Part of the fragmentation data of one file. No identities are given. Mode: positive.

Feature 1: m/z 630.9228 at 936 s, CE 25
70.0655  98
84.0447  53
86.0968  265
102.0553  287
155.0817  216
173.0923  999
174.0958  74
183.1494  48
187.0716  39
201.0872  883
202.0909  74
242.1501  56
314.1712  44
437.1814  70
481.7160  199
482.2175  84
525.2323  48
566.2242  82

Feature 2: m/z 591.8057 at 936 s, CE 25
70.0654  436
86.0968  552
118.0865  79
129.1024  650
142.1229  238
152.1072  114
169.1337  121
187.1442  999
215.1392  872
233.1286  305
246.1814  114
261.1235  214
393.2494  112
447.1874  106
484.7396  935
485.2411  432
485.7426  81
576.2296  89

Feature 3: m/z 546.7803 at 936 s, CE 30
70.0633  999
72.0789  85
86.0946  281
89.0579  112
110.0695  118
127.0849  77
133.0842  112
155.0799  140
213.0855  113
214.1535  95
242.1488  92
299.1702  97
394.2441  82
419.2397  120
499.7510  92
540.2632  256
540.5973  190
540.9313  72

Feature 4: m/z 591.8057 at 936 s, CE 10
86.0968  6
118.0864  11
187.1442  29
215.1391  194
216.1428  16
246.1812  8
484.7395  265
485.2410  112
485.7417  19
533.2654  19
533.7682  8
582.8002  28
583.3015  14
591.8054  999

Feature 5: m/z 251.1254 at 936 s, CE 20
58.0647  32
59.0487  26
80.9475  31
111.0049  24
163.1091  124
188.0226  25
189.1248  31
204.9574  58
205.1199  51
209.9847  23
210.9504  35
227.9547  40
228.9125  25
229.0746  115
232.9281  28
233.1149  70
247.0852  75
251.1254  999

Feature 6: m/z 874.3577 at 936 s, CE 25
120.0809  442
187.0715  999
238.0824  181
244.0928  322
256.0928  223
274.1034  201
279.1705  119
284.0878  134
295.1036  909
302.0984  299
313.1143  442
341.1089  292
359.1197  705
424.1462  344
442.1568  831
446.1519  111
499.1787  121
596.1953  104

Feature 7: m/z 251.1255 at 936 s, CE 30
56.9641  259
58.0645  171
59.0485  150
80.9472  180
84.9591  503
102.9698  145
104.1064  251
163.1089  244
165.0066  209
203.9382  148
204.9389  158
204.9571  413
205.1198  341
210.9506  168
227.9545  200
229.0746  620
247.0852  283
251.1258  999

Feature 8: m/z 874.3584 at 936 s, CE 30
86.0969  81
120.0813  449
169.0613  105
170.0452  88
187.0719  999
238.0827  350
244.0932  274
256.0931  241
267.1094  95
274.1037  154
284.0880  156
295.1040  957
302.0986  122
313.1146  335
341.1093  228
359.1202  360
424.1469  238
442.1569  206

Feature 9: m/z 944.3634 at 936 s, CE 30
88.0395  104
102.0552  114
120.0810  999
177.1024  116
187.0714  165
212.0667  84
213.0508  109
230.0774  399
241.0822  130
244.0930  114
253.1183  143
259.0929  80
267.1494  88
298.1034  107
316.1125  86
332.1245  107
342.0931  175
359.1192  199

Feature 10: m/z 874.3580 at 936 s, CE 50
60.0450  155
70.0655  73
84.0449  239
88.0397  99
99.0558  152
102.0554  173
120.0813  402
127.0508  115
130.0503  125
141.0663  165
159.0769  143
169.0612  580
170.0453  153
187.0718  272
210.0878  139
238.0826  999
267.1093  308
295.1036  147

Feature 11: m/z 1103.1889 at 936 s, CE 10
1103.1887  510
1103.5225  999

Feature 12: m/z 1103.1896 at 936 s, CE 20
70.0609  201
115.0823  115
143.0774  148
283.1365  497
297.1519  82
356.1896  297
412.1795  999
413.1826  158
425.2109  288
537.2264  109
542.2687  84
554.2542  881
555.2572  209
1055.8315  296
1056.1646  512
1056.4988  477
1056.8318  342
1103.1895  650

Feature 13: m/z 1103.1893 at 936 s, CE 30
70.0610  647
101.0668  220
110.0672  999
115.0826  153
155.0776  141
159.0878  306
172.1042  204
186.0835  114
223.1516  98
251.1467  260
255.1416  125
258.1048  143
283.1366  856
324.1408  131
356.1896  365
384.1847  194
412.1796  881
413.1829  162

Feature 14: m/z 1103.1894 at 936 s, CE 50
70.0610  894
75.0512  50
83.0563  90
84.0403  258
86.0924  81
93.0407  63
101.0669  284
110.0673  999
155.0777  107
159.0878  213
172.1043  116
183.1455  86
186.0836  72
223.1517  116
249.0947  52
251.1468  80
255.1417  53
283.1367  148

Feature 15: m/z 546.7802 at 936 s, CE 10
367.2329  6
395.2282  12
412.2547  7
437.2191  9
539.5885  12
539.9223  6
542.2770  95
542.5270  136
542.7774  93
543.0274  48
543.2779  20
543.5288  10
546.7798  999

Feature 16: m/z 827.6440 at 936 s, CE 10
143.0783  21
469.2461  45
469.7478  18
791.0303  16
791.3646  23
791.6965  14
792.1243  83
792.3754  152
792.6258  108
792.8760  78
793.1257  31
793.3771  15
823.8897  13
827.6441  999

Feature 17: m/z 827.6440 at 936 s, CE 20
70.0620  103
115.0836  165
143.0786  242
283.1377  48
412.1808  80
469.2464  162
469.7478  86
743.6700  66
744.0042  82
744.3381  52
788.1205  52
788.3704  39
792.1249  599
792.3754  999
792.6258  914
792.8764  549
793.1268  279
793.3773  86

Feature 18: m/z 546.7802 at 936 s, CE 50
70.0633  999
71.0666  42
72.0789  55
83.0586  45
84.0426  55
86.0946  172
89.0579  78
110.0695  346
127.0849  69
155.0798  65
175.1174  54
185.0907  58
196.1430  71
197.1270  54
213.0856  98
225.1220  46
281.1596  40
419.2396  32

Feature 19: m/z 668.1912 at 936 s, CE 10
668.1912  431
668.3582  887
668.5252  999

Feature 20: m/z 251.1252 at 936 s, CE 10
80.9471  11
163.1089  12
188.0226  25
204.9574  14
209.9436  14
209.9616  13
209.9848  30
210.9503  15
227.9546  28
227.9726  23
228.9122  16
228.9503  11
229.0002  13
229.0743  34
232.9279  15
233.1155  9
247.0849  20
251.1252  999

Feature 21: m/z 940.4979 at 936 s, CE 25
72.0809  240
84.0444  48
101.0710  145
117.1022  88
173.1284  533
201.1232  999
202.1270  80
211.1076  50
228.1341  554
229.1379  51
255.1703  44
300.1916  349
301.1957  44
317.2180  132
355.1974  45
428.2501  228
703.8939  85
704.3957  64

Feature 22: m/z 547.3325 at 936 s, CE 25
70.0633  999
72.0789  79
86.0947  274
87.0422  70
89.0580  754
110.0696  172
127.0850  90
133.0843  602
155.0799  147
177.1105  136
213.0856  160
214.1536  87
242.1486  77
299.1705  92
394.2441  85
419.2396  139
499.7505  97
540.5986  67

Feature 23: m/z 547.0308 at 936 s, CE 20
70.0633  877
86.0946  342
89.0579  388
133.0842  707
177.1105  464
367.2333  247
412.2547  288
437.2183  337
443.9673  310
444.2180  334
540.2629  586
540.5978  492
540.9316  257
542.2774  734
542.5277  999
542.7779  586
543.0285  251
547.0313  379

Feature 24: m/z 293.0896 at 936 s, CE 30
56.9646  18
67.0542  14
69.0696  22
81.0697  22
84.9593  19
93.0696  17
95.0853  16
107.0489  33
107.0853  6
109.1008  6
137.0457  197
149.0960  21
208.8829  17
229.0745  31
233.0477  5
235.0940  21
251.0591  57
293.0896  999

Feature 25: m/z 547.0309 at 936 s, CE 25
70.0633  999
86.0947  348
89.0580  505
133.0843  720
177.1107  362
214.1536  127
242.1483  116
299.1703  140
394.2443  117
404.1961  150
412.2547  138
437.2179  118
443.9674  205
444.2183  150
464.2130  127
540.2630  622
540.5974  519
540.9316  259

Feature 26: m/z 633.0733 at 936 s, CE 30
69.0695  76
70.0649  105
76.0391  79
86.0962  999
88.0391  137
116.0704  279
129.1019  140
136.0754  846
137.0786  62
156.0288  145
173.0555  203
191.0661  491
213.0868  61
217.1179  175
229.1182  63
264.2682  144
298.1766  107
339.2029  95

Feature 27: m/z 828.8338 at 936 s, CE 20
84.0813  26
86.0968  130
129.1024  60
173.0924  179
201.0874  378
242.1499  20
314.1710  47
519.2644  34
730.1255  50
788.6086  80
816.4357  166
816.6333  27
816.8401  21
825.6304  76
825.8215  28
825.8341  28
826.0277  95
828.8349  999

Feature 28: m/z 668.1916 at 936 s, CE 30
70.0656  69
84.0447  51
84.0812  140
86.0969  999
87.1001  53
102.0553  96
110.0717  240
129.1026  396
132.1022  264
157.1337  79
169.0974  53
201.1238  124
212.0920  50
215.1393  283
229.1183  43
243.1343  266
247.1291  187
314.1717  158

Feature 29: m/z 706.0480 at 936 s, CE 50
70.0656  270
83.0607  67
84.0448  173
84.0812  743
86.0969  727
102.0552  116
110.0717  999
111.0750  57
129.1026  673
132.1023  105
136.0761  108
141.1026  110
169.0974  134
176.1186  71
201.1236  62
211.1193  214
240.1345  58
243.1343  60

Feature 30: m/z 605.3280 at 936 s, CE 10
201.7641  15
255.0523  17
327.7899  15
327.8128  17
353.9209  16
426.7764  15
564.3012  16
587.0153  18
597.3238  48
599.0385  25
599.3303  26
599.6089  49
602.7373  21
603.1832  27
603.3238  85
603.4637  24
603.6088  23
605.3279  999

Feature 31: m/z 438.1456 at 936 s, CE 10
140.0682  84
410.9497  18
414.8931  5
415.2387  6
438.1454  999

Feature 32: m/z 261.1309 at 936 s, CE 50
56.9646  352
84.9596  999
93.0572  268
102.9701  207
106.0649  95
111.8918  190
120.9806  73
129.9023  318
143.8815  135
147.9129  350
165.9235  495
179.9028  82
181.9185  94
183.9340  256
193.9184  138
197.9133  92
206.9500  93
261.1306  151

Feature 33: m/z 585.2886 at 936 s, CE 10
585.2867  999

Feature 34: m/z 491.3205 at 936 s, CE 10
491.3202  999

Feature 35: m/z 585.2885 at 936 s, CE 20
585.2868  999

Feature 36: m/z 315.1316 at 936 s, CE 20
134.0598  6
135.0027  8
168.1017  8
232.9281  35
250.9011  9
250.9387  33
268.9116  14
269.0694  5
287.1002  13
315.1315  999

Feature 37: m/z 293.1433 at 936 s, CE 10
229.0747  9
252.0908  6
269.0696  7
269.9616  5
293.1433  999

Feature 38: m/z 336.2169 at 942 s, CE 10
149.0228  10
272.0000  19
290.0106  12
313.2045  5
313.8901  5
336.2167  999

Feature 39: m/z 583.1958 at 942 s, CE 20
70.0637  24
84.0796  51
203.0693  792
204.0726  42
221.0799  80
379.1017  999
380.1050  94
407.1631  27
462.1755  58

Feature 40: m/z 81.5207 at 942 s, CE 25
53.0387  35
54.0339  37
55.0543  20
56.9649  999
79.0179  33
79.0543  31

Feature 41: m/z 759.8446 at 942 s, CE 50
60.0442  172
70.0649  330
72.0805  414
84.0441  181
86.0962  249
99.0550  129
102.0547  171
120.0805  683
129.1020  187
158.0921  186
159.0761  132
169.0605  526
170.0446  161
175.1187  274
187.0711  379
238.0820  999
267.1086  170
295.1035  294

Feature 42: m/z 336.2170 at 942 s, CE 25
80.9476  13
134.0122  8
149.0232  16
269.0694  6
271.9994  12
290.0100  5
313.2049  7
318.2063  70
319.2099  7
336.2168  999

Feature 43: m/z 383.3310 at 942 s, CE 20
80.9478  12
81.0699  11
95.0855  8
120.0809  8
121.0647  10
135.0028  8
163.1480  10
175.1115  8
207.0991  11
247.2420  23
253.8797  8
318.9805  7
336.8954  7
360.2490  10
365.3205  10
383.3307  999

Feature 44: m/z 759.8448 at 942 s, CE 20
175.1189  394
184.0732  175
187.0713  755
244.0927  194
256.0928  195
295.1036  462
313.1142  388
331.2087  162
359.1197  170
388.2302  216
424.1461  200
442.1569  664
445.2516  999
446.2540  173
574.2944  511
614.2051  343
645.3315  736
646.3344  191

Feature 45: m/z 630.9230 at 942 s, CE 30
70.0655  316
84.0447  142
84.0811  127
86.0967  630
102.0552  459
129.1025  151
131.1182  88
155.0817  286
173.0923  999
174.0958  71
183.1494  180
201.0872  611
211.1444  69
215.1393  65
242.1502  109
449.7169  58
481.7161  143
482.2180  67

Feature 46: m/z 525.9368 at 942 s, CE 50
56.0498  79
70.0654  999
84.0447  581
84.0811  347
86.0967  710
101.0712  108
102.0552  494
110.0715  299
112.0872  64
129.1024  125
131.1181  71
155.0817  96
173.0923  238
183.1494  56
195.0767  64
197.1286  58
201.0871  92
373.1831  64

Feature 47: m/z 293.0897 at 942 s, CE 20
137.0457  20
275.2004  6
293.0896  999

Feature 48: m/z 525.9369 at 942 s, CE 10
86.0966  42
102.0552  99
173.0922  42
187.0715  56
201.0871  86
348.1369  57
437.1812  67
452.4502  40
452.6515  46
517.8802  48
518.0799  87
518.2805  72
522.9357  119
523.1023  197
523.2692  168
523.4362  119
523.6031  48
525.9370  999

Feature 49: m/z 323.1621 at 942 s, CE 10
277.0958  11
282.2216  6
282.9049  59
283.0469  6
294.8955  5
300.9157  22
323.1622  999

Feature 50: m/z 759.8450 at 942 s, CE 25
175.1188  322
184.0732  270
187.0712  999
238.0822  321
244.0926  262
256.0927  235
274.1033  208
295.1036  933
313.1142  454
359.1196  261
388.2303  171
424.1458  243
442.1567  522
445.2516  827
574.2948  346
596.1947  136
614.2046  217
645.3311  527

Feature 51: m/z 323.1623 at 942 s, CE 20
80.9473  5
82.0646  8
135.0024  6
168.1016  90
169.1050  7
182.1173  145
183.1208  12
192.0804  6
277.0958  24
282.2218  6
282.9050  13
283.0466  5
294.8955  6
305.0372  19
314.1572  16
314.6591  5
316.1544  6
323.1624  999

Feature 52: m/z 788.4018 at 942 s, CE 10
788.4021  591
788.6523  999

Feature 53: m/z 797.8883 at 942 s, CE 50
70.0655  619
84.0448  479
84.0812  220
86.0968  999
101.0713  231
102.0553  621
110.0716  370
112.0873  152
115.0869  120
129.0662  70
129.1026  136
131.1182  112
155.0819  204
173.0923  526
183.1495  72
201.0873  320
207.1495  71
215.1393  75

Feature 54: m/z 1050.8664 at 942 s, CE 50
70.0657  669
84.0450  455
84.0814  514
86.0970  999
101.0715  311
102.0556  350
110.0719  970
112.0875  150
115.0872  131
129.1028  433
131.1184  156
155.0821  118
173.0926  392
183.1498  182
187.0719  113
201.0876  401
240.1348  123
242.1506  117

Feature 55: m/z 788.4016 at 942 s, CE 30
70.0656  503
84.0812  339
86.0968  969
102.0554  152
129.1026  497
173.0924  623
183.1496  356
201.0874  999
211.1445  167
242.1503  179
314.1714  140
449.7172  204
481.7163  691
482.2178  311
525.2326  160
752.2879  138
772.6530  141
788.4013  191

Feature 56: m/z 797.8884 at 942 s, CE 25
86.0968  136
173.0924  261
201.0873  439
612.8379  82
769.1319  116
769.3821  199
769.6326  146
769.8835  97
781.8881  99
782.1394  173
782.3896  142
782.6407  83
790.6372  105
793.3865  100
793.6363  237
793.8858  217
794.1360  146
797.8883  999

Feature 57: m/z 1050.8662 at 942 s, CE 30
84.0812  205
86.0969  630
87.0796  208
101.0714  288
110.0717  527
129.1026  388
173.0924  350
201.0873  999
240.1344  197
242.1502  444
258.1087  239
267.1091  274
314.1714  253
371.1927  197
373.1830  364
437.1814  301
681.3679  229
745.8888  237

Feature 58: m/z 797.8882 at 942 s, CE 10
794.1319  10
794.3869  13
797.8884  999

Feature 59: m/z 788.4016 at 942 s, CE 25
86.0968  102
129.1026  66
173.0923  82
201.0872  148
481.7161  314
482.2175  147
525.2321  78
701.7175  78
730.3940  109
730.7279  128
731.0621  70
772.4017  123
772.6525  173
772.9034  157
773.1535  86
784.1492  66
784.3977  76
788.4015  999

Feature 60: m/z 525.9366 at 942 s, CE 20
70.0654  999
84.0446  260
86.0967  625
102.0552  885
130.0500  71
155.0817  114
159.0766  79
173.0922  676
187.0715  325
201.0871  763
290.1460  128
307.1326  139
339.1317  130
348.1368  88
368.1438  82
377.1489  83
437.1813  305
452.6510  81

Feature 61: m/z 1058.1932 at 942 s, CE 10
1058.1931  610
1058.5271  999

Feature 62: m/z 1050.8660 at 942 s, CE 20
437.1812  81
566.2234  38
645.8205  18
681.3664  21
802.9332  21
866.9607  16
984.5067  16
1012.5242  26
1012.8576  44
1013.1912  43
1029.5327  65
1029.8666  133
1030.2009  97
1030.5352  57
1045.1953  29
1045.5260  31
1046.1947  17
1050.8657  999

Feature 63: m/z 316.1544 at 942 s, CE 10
168.1015  19
186.1121  8
232.9279  15
250.9383  9
252.8953  7
270.9063  8
274.9505  21
275.8880  15
287.8851  10
292.9278  16
292.9613  9
293.8981  45
310.9373  5
316.1542  999

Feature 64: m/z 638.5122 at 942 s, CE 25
84.0447  34
86.0968  273
101.0711  28
102.0553  210
110.0715  25
131.1181  37
133.0861  29
155.0817  212
173.0923  999
174.0958  70
201.0872  926
202.0908  73
215.1392  24
225.1236  27
242.1501  86
314.1712  54
426.1766  26

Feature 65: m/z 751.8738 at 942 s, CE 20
101.0712  227
102.0553  279
150.0585  430
187.0715  255
215.1392  316
225.1235  143
243.1341  235
261.0905  999
279.1010  768
316.1140  322
353.1819  259
371.1925  163
465.1649  263
526.2506  207
675.3014  690
676.3046  205
741.4137  129
751.8734  161

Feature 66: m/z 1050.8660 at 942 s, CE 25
201.0873  160
373.1830  100
437.1815  247
566.2241  116
681.3676  146
745.8893  150
746.3900  102
802.4313  153
802.9320  122
866.4601  123
866.9611  96
995.0277  136
995.5304  119
1029.5333  320
1029.8676  466
1030.2015  380
1030.5352  183
1050.8658  999

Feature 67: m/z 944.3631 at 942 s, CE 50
70.0290  89
84.0446  279
87.0555  54
88.0395  219
102.0551  174
103.0544  55
120.0810  999
130.0652  49
143.0452  74
169.0609  61
177.1024  64
185.0558  227
187.0714  69
195.0402  85
213.0507  83
230.0771  65
241.0819  54
245.0922  66

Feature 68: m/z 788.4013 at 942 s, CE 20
201.0873  20
481.7161  70
482.2175  33
525.2322  15
701.3836  14
701.7182  17
730.3946  25
730.7277  27
731.0636  17
772.4019  32
772.6526  53
772.9034  51
773.1535  28
784.1494  20
784.3992  27
784.6479  24
784.8985  17
788.4019  999

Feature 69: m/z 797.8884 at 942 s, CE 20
173.0923  27
201.0872  51
769.1309  38
769.3814  65
769.6325  59
769.8825  37
781.8867  26
782.1382  47
782.3900  39
782.6381  22
790.6362  32
790.8858  22
793.3861  53
793.6363  82
793.8862  71
794.1359  60
794.3851  32
797.8881  999

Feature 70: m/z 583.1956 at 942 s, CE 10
84.0787  16
203.0687  10
286.1424  6
379.1012  201
380.1046  15
407.1624  23
462.1750  220
463.1783  25
583.1950  999

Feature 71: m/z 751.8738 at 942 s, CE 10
150.0585  5
261.0905  8
279.1011  27
465.1647  15
630.8102  7
675.3015  31
676.3041  5
677.3487  19
677.8497  11
741.4147  7
742.8686  19
743.3689  14
751.8736  999

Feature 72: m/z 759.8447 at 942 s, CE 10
175.1189  568
274.1873  96
331.2084  145
388.2301  154
442.1568  273
443.1596  43
445.2516  677
446.2545  115
499.1787  50
574.2941  343
575.2972  72
614.2056  111
632.3015  46
645.3311  371
646.3339  88
750.8396  106
751.3404  76
759.8442  999

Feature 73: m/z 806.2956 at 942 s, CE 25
87.0556  185
120.0810  999
177.1024  227
205.0973  112
226.0823  137
230.0772  369
241.0820  87
244.0929  357
262.1186  196
288.1342  94
327.0936  134
344.1208  130
359.1182  124
360.1197  101
373.1354  152
377.1455  109
385.1510  105
473.1630  88

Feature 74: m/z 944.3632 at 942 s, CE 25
120.0808  999
230.0771  683
244.0928  243
253.1182  426
259.0922  203
316.1125  218
334.1395  239
342.0930  297
359.1194  582
461.1664  237
471.1348  180
510.1460  245
528.1568  284
545.1846  288
590.2092  186
647.2308  216
675.2262  220
692.2519  184

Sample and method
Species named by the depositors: Homo sapiens
Project: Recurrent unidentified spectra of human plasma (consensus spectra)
